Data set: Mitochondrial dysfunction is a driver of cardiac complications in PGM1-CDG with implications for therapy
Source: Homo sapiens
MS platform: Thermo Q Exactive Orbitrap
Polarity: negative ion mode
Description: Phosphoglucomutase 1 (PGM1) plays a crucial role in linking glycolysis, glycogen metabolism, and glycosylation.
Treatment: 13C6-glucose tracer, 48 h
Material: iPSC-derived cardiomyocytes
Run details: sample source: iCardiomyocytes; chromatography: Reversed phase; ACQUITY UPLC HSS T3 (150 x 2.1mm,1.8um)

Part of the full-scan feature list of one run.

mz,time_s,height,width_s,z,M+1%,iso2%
130.944,749,1.4e7,23,-,-,-
132.924,749,4.7e6,83,-,-,-
116.921,749,4.3e6,60,-,-,-
122.025,749,3.6e6,639,-,-,-
147.066,749,2.9e6,59,1,6,-
113.061,749,5.9e5,130,-,-,-
119.035,751,5.1e6,12,-,-,-
204.981,753,1.8e6,14,1,6,-
155.002,754,6.6e6,4,-,-,-
157.901,756,3.5e6,7,-,-,-
180.058,757,1.8e6,15,1,8,-
178.051,757,3.0e6,15,1,11,-
157.901,758,4.6e6,3,-,-,-
158.901,759,5.3e5,9,-,-,-
87.009,762,9.7e6,5,-,-,-
181.051,763,1.4e6,16,1,9,-
174.908,763,5.8e5,218,-,-,-
170.911,763,4.9e5,216,-,-,-
113.025,764,5.9e5,173,-,-,-
87.009,768,1.0e7,9,-,-,-
100.934,771,6.2e6,14,-,-,-
155.002,773,7.4e6,20,-,-,-
147.030,774,1.2e6,14,-,-,-
130.944,775,1.3e7,5,-,-,-
100.934,775,6.2e6,17,-,-,-
119.035,775,4.7e6,6,-,-,-
157.051,775,4.9e5,82,-,-,-
141.056,776,1.3e6,39,-,-,-
169.017,776,1.3e6,214,-,-,-
87.009,778,9.5e6,7,-,-,-
130.944,779,1.3e7,10,-,-,-
144.067,779,1.4e6,36,1,7,-
176.039,779,8.2e5,14,-,-,-
246.171,781,5.3e5,70,-,-,-
169.048,783,4.2e6,47,-,-,-
158.082,783,2.3e6,29,1,8,-
186.077,783,6.0e5,131,-,-,-
155.002,783,7.2e6,4,-,-,-
158.893,783,5.0e5,22,-,-,-
117.019,785,1.1e7,20,-,-,-
